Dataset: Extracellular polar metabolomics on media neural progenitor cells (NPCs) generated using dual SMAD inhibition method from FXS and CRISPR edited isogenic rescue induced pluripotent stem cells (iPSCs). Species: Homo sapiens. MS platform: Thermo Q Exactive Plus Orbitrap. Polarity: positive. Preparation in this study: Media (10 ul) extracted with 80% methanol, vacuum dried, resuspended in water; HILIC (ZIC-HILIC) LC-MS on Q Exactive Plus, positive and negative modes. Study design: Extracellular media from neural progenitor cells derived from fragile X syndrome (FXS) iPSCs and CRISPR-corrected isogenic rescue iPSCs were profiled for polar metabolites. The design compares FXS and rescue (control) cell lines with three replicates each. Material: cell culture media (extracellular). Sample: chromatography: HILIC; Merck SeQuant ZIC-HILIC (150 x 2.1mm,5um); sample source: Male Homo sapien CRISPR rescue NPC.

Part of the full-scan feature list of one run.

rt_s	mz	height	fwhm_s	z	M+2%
230	261.121	5.5e4	13	-	-
231	128.126	2.6e5	107	-	-
231	236.035	2.1e5	59	-	-
231	150.077	1.9e5	11	-	-
231	138.055	1.4e5	140	-	-
231	176.875	1.1e5	14	-	-
231	114.128	9.8e4	88	-	-
231	208.023	8.2e4	10	-	-
231	180.088	7.7e4	36	-	-
231	122.060	7.4e4	33	-	-
231	147.055	6.9e4	30	-	-
231	163.112	6.5e4	75	-	-
231	174.077	4.6e4	12	-	-
233	377.145	1.9e5	22	-	-
233	102.055	1.3e5	167	-	-
233	255.243	6.7e4	16	-	-
233	212.139	5.7e4	23	-	-
233	340.196	5.7e4	11	-	-
233	335.130	5.7e4	7	-	-
233	134.071	4.6e4	6	-	-
234	118.123	9.9e4	132	-	-
234	106.053	7.8e4	65	-	-
234	124.052	6.2e4	17	-	-
236	222.112	8.7e4	44	-	-
236	136.076	6.1e4	7	-	-
236	416.373	5.8e4	17	-	-
237	189.113	1.0e5	99	-	-
237	115.050	8.6e4	57	-	-
237	196.108	7.5e4	26	-	-
237	249.144	7.4e4	30	-	-
237	156.077	7.3e4	20	-	-
239	151.061	1.3e5	136	-	-
239	118.082	1.1e5	29	-	-
239	131.082	9.7e4	120	-	-
239	206.117	8.4e4	59	-	-
239	231.084	6.5e4	10	-	-
239	319.136	6.2e4	13	-	-
240	230.248	4.6e5	27	-	-
240	232.154	3.2e5	26	-	-
240	277.199	1.6e5	159	-	-
240	150.103	1.1e5	115	-	-
240	135.055	6.7e4	9	-	-
240	192.088	5.7e4	14	-	-
240	75.056	4.7e4	7	-	-
240	278.903	4.4e4	9	-	-
242	111.044	7.4e4	29	-	-
242	247.144	5.5e4	13	-	-
242	146.137	4.5e4	12	-	-
243	135.092	4.9e4	23	-	-
244	98.072	5.6e5	162	-	-
244	91.055	3.7e5	17	-	-
244	149.071	3.6e5	166	-	-
244	140.082	2.4e5	120	-	-
244	112.040	1.8e5	136	-	-
244	206.103	7.1e4	32	-	-
244	156.102	6.8e4	19	-	-
244	116.090	6.6e4	26	-	-
244	231.251	6.5e4	24	-	-
244	137.107	6.2e4	29	-	-
244	182.117	6.1e4	20	-	-
244	196.126	5.8e4	10	-	-
244	203.139	5.8e4	9	-	-
244	421.173	5.7e4	14	-	-
244	187.144	4.9e4	19	-	-
246	167.081	2.4e5	126	-	-
246	209.102	1.7e5	43	-	-
246	247.057	1.3e5	92	-	-
246	144.175	8.7e4	24	-	-
246	383.217	8.2e4	57	-	-
246	313.175	6.9e4	56	-	-
246	240.143	6.8e4	32	-	-
246	168.077	6.2e4	13	-	-
246	400.244	6.0e4	39	-	-
246	186.112	5.6e4	24	-	-
246	207.076	5.5e4	24	-	-
246	206.067	4.7e4	20	-	-
246	366.160	4.5e4	10	-	-
247	140.070	1.2e5	29	-	-
247	128.090	6.6e4	19	-	-
247	410.186	4.8e4	13	-	-
247	85.040	4.6e4	12	-	-
249	162.022	7.2e4	16	-	-
250	215.139	5.8e4	23	-	-
250	454.213	4.5e4	7	-	-
252	99.056	1.7e5	187	-	-
252	125.082	1.7e5	123	-	-
252	161.096	7.9e4	130	-	-
252	221.092	6.4e4	13	-	-
253	244.098	5.0e5	22	-	-
253	212.084	5.5e4	22	-	-
255	144.138	5.0e4	17	-	-
256	155.081	2.5e5	167	-	-
256	260.071	1.9e5	20	-	-
256	326.210	1.8e5	14	-	-
256	343.189	1.5e5	17	-	-
256	210.112	7.4e4	72	-	-
256	239.248	7.1e4	24	-	-
256	176.107	5.9e4	10	-	-
256	82.014	4.7e4	13	-	-
256	168.038	4.6e4	10	-	-
256	139.988	4.5e4	13	-	-
257	113.071	3.7e5	166	-	-
257	139.086	2.9e5	183	-	-
257	224.111	2.2e5	20	-	-
257	151.086	1.9e5	139	-	-
257	267.173	1.7e5	19	-	-
257	180.102	1.5e5	23	-	-
257	155.154	1.3e5	85	-	-
257	97.040	1.2e5	20	-	-
257	178.133	1.1e5	9	-	-
257	149.082	1.0e5	155	-	-
257	245.101	7.2e4	16	-	-
257	103.087	4.9e4	20	-	-
259	247.166	5.4e5	136	-	-
259	192.985	2.2e5	14	-	-
259	154.097	1.5e5	123	-	-
259	166.040	1.2e5	20	-	-
259	134.027	1.2e5	14	-	-
259	239.981	1.1e5	11	-	-
259	200.237	8.8e4	126	-	-
259	266.079	6.8e4	14	-	-
259	234.185	6.4e4	10	-	-
259	249.068	6.0e4	10	-	-
259	275.110	5.3e4	26	-	-
259	222.149	5.0e4	14	-	-
260	223.119	4.5e5	19	-	-
260	140.038	9.4e4	16	-	-
260	195.076	5.6e4	10	-	-
262	91.095	9.9e4	30	-	-
262	154.050	6.4e4	40	-	-
262	282.119	5.8e4	19	-	-
262	550.628	5.4e4	10	-	-
262	209.128	5.0e4	22	-	-
263	136.087	1.9e5	135	-	-
263	175.086	6.7e4	10	-	-
265	143.154	3.8e5	29	-	-
265	150.077	2.1e5	36	-	-
265	153.066	1.8e5	135	-	-
265	118.083	1.4e5	30	-	-
265	402.126	1.3e5	17	-	-
265	368.424	1.1e5	139	-	-
265	183.076	8.7e4	57	-	-
265	108.081	8.4e4	67	-	-
265	134.071	8.3e4	50	-	-
265	146.137	7.8e4	13	-	-
265	72.045	7.5e4	53	-	-
265	386.238	7.5e4	16	-	-
265	240.113	6.7e4	13	-	-
265	423.162	6.4e4	20	-	-
265	227.139	4.7e4	9	-	-
266	145.097	2.2e5	180	-	-
266	134.118	1.6e5	22	-	-
266	186.076	8.4e4	120	-	-
266	176.875	7.5e4	32	-	-
266	136.067	6.3e4	10	-	-
266	112.062	6.1e4	11	-	-
267	101.071	2.0e5	116	-	-
267	163.098	1.6e5	86	-	-
267	152.057	1.3e5	70	-	-
267	126.077	8.7e4	59	-	-
267	264.082	8.4e4	13	-	-
267	221.115	7.5e4	11	-	-
267	207.124	6.3e4	36	-	-
267	75.056	6.0e4	16	-	-
269	230.140	2.6e5	153	-	-
269	284.331	6.9e4	20	-	-
269	176.082	4.4e4	10	-	-
270	107.061	1.6e5	92	-	-
270	173.092	1.1e5	73	-	-
270	267.077	9.0e4	22	-	-
270	136.056	6.8e4	7	-	-
270	111.044	5.9e4	29	-	-
270	241.118	5.6e4	11	-	-
272	283.122	2.8e5	90	-	-
272	90.055	2.6e5	29	-	-
272	328.139	2.1e5	30	-	-
272	160.097	2.0e5	33	-	-
272	217.118	1.9e5	13	-	-
272	154.053	1.6e5	14	-	-
272	143.118	1.5e5	20	-	-
272	227.085	1.3e5	16	-	-
272	169.133	8.1e4	73	-	-
272	490.281	6.8e4	13	-	-
273	142.050	2.1e5	137	-	-
273	199.108	1.7e5	106	-	-
273	258.073	1.1e5	16	-	-
273	190.126	1.1e5	24	-	-
273	119.118	1.0e5	89	-	-
273	174.112	9.8e4	36	-	-
273	164.118	8.7e4	53	-	-
273	164.082	8.7e4	46	-	-
273	208.133	7.8e4	53	-	-
273	221.092	7.2e4	16	-	-
273	136.067	6.8e4	7	-	-
273	196.108	6.2e4	10	-	-
273	96.064	6.2e4	14	-	-
273	205.097	5.6e4	10	-	-
275	245.095	5.8e5	22	1	-
275	184.097	3.0e5	23	-	-
275	194.067	1.3e5	32	-	-
